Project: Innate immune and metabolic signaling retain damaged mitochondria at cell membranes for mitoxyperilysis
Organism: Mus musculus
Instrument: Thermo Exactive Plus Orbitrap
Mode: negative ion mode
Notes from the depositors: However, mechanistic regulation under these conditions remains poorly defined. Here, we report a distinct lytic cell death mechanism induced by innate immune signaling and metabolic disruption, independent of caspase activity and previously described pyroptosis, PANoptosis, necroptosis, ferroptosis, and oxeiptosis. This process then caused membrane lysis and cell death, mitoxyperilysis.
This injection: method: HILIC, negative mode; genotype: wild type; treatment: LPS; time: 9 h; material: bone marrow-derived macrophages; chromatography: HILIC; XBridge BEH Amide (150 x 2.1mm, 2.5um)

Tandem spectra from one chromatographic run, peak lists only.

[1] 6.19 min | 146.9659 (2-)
large (30-100%):
61.9878

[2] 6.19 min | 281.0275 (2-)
large (30-100%):
85.0293	129.0194

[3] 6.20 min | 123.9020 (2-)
large (30-100%):
123.9021
small (0-10%):
58.9363	79.9571	80.9565	94.9808	95.0618	95.9840	113.0416

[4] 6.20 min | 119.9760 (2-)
large (30-100%):
79.9571	119.9761
medium (10-30%):
61.9878
small (0-10%):
135.6642

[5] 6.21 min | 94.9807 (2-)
large (30-100%):
94.9808
medium (10-30%):
79.9571
small (0-10%):
88.8434	90.5590	108.8837

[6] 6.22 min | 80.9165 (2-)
large (30-100%):
80.9166
small (0-10%):
80.9649

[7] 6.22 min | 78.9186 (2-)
large (30-100%):
78.9186

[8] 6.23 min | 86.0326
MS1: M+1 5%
large (30-100%):
86.0327
small (0-10%):
66.3536	82.8101

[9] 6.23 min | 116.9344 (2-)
large (30-100%):
99.9258	116.9343
small (0-10%):
73.0291

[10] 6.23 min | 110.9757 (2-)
large (30-100%):
110.9758
small (0-10%):
67.0185	68.5464	79.9571	80.9650	95.9345	95.9522	96.6505	103.1592	123.1402	126.8503	129.8424

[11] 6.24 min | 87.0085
large (30-100%):
87.0085
medium (10-30%):
60.0546	66.9743

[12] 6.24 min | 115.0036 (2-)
large (30-100%):
71.0134	71.0498
medium (10-30%):
97.0295	115.0037

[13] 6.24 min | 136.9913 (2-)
large (30-100%):
79.9571	136.9915
medium (10-30%):
93.0344
small (0-10%):
59.0133	64.9697	65.1333	72.4827	73.0290	76.0973	81.0418	85.0727	85.9996	86.4577	89.1801	94.7827	114.1311	130.3153	147.4665	149.4294

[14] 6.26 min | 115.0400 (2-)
large (30-100%):
71.0135	71.0498	115.0401
medium (10-30%):
97.0295

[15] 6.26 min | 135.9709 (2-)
large (30-100%):
135.9711
medium (10-30%):
109.9421
small (0-10%):
79.9570	80.9649	82.9607	91.6331	105.9605

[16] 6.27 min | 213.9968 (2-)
large (30-100%):
85.0293	129.0195
medium (10-30%):
61.9878

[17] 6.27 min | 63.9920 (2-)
large (30-100%):
63.9921
small (0-10%):
63.9619

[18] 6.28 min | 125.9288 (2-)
large (30-100%):
125.9290
small (0-10%):
50.9315	51.0150	56.9798	57.9751	71.8376	77.7382	86.3490	86.6549	91.3578	102.4636	114.2581	118.2606	120.3003

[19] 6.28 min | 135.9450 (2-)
large (30-100%):
80.9650	109.9421	135.9452
medium (10-30%):
105.9604

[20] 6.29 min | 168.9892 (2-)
large (30-100%):
168.9896
medium (10-30%):
54.9101	58.2302	77.6137	134.8661	181.2622
small (0-10%):
50.5621	54.9089	56.0690	69.5627	72.7519	74.7017	86.9069	94.6234	106.2379	108.8554	112.0660	118.1841	127.0701

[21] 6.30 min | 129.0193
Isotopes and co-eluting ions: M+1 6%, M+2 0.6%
large (30-100%):
85.0293
medium (10-30%):
129.0195

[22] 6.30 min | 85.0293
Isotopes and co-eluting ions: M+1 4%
large (30-100%):
85.0293

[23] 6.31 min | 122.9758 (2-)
large (30-100%):
79.9571	94.9808	122.9759
small (0-10%):
64.9698

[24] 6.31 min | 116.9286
large (30-100%):
116.9286
medium (10-30%):
99.9258
small (0-10%):
73.0291

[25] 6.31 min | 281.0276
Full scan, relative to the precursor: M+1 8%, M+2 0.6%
large (30-100%):
85.0293	129.0195

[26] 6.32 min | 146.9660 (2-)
large (30-100%):
61.9878

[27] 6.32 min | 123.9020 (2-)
large (30-100%):
123.9021
small (0-10%):
70.2717	79.9572	80.9565	94.9807	95.9802	95.9842

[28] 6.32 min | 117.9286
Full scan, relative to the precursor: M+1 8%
large (30-100%):
117.9288
small (0-10%):
88.9409	91.1258	100.9259

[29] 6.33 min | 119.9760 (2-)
large (30-100%):
79.9571	119.9762
medium (10-30%):
61.9879

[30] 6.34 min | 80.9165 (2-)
large (30-100%):
80.9166
small (0-10%):
80.9649

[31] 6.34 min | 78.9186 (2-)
large (30-100%):
78.9186

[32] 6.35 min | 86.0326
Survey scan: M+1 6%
large (30-100%):
86.0327
small (0-10%):
53.0760	57.9485	65.0437	72.9474	78.0330

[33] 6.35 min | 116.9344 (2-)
large (30-100%):
99.9258	116.9343
medium (10-30%):
73.0291

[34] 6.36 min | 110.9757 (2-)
large (30-100%):
110.9758
small (0-10%):
55.0901	55.3656	60.5339	67.0185	79.9571	80.9649	84.5858	90.0900	91.6328	95.9344	95.9521	107.5855	126.7759	126.8500

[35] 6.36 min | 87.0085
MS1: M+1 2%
large (30-100%):
87.0086
medium (10-30%):
75.0028	79.0850

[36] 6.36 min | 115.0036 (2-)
large (30-100%):
71.0135	71.0499
medium (10-30%):
97.0295	115.0037

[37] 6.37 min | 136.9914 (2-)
large (30-100%):
79.9571	136.9915
medium (10-30%):
93.0345
small (0-10%):
59.0131	64.9697	73.0291

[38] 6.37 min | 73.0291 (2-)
large (30-100%):
73.0291
medium (10-30%):
55.0183
small (0-10%):
52.8777	53.1333	55.4565	57.0721	57.7221	63.0980	74.7680	77.5916	80.3308	81.4520	89.6055

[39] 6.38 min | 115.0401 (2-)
large (30-100%):
71.0135	71.0498	115.0401
medium (10-30%):
97.0294

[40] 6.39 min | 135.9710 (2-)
large (30-100%):
135.9711
medium (10-30%):
109.9420
small (0-10%):
79.9571	80.9650	91.6330	105.9605

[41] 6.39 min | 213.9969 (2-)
large (30-100%):
85.0293	129.0194
medium (10-30%):
61.9878

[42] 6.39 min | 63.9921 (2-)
large (30-100%):
63.9921
small (0-10%):
54.3330

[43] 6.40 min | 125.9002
large (30-100%):
125.8999
small (0-10%):
65.0463	90.9086	120.1566

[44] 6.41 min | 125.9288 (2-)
large (30-100%):
125.9289
small (0-10%):
56.4922	56.9799	58.9223	63.0547	63.1929	66.5600	84.4337	97.1660	99.5667	99.8487	108.1914	113.8535	123.7165	137.1250

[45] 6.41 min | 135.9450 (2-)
large (30-100%):
80.9650	109.9421	135.9452
medium (10-30%):
105.9606
small (0-10%):
79.9571

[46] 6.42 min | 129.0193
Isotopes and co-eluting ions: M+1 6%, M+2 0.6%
large (30-100%):
85.0293
medium (10-30%):
129.0194

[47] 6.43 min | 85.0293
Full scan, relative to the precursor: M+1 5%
large (30-100%):
85.0293

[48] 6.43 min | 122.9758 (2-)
large (30-100%):
79.9571	94.9808	122.9758
small (0-10%):
64.9697

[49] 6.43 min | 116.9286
large (30-100%):
116.9286
medium (10-30%):
99.9258
small (0-10%):
73.0291

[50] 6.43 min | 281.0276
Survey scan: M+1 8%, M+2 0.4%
large (30-100%):
85.0293	129.0195

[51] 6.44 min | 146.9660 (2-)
large (30-100%):
61.9879
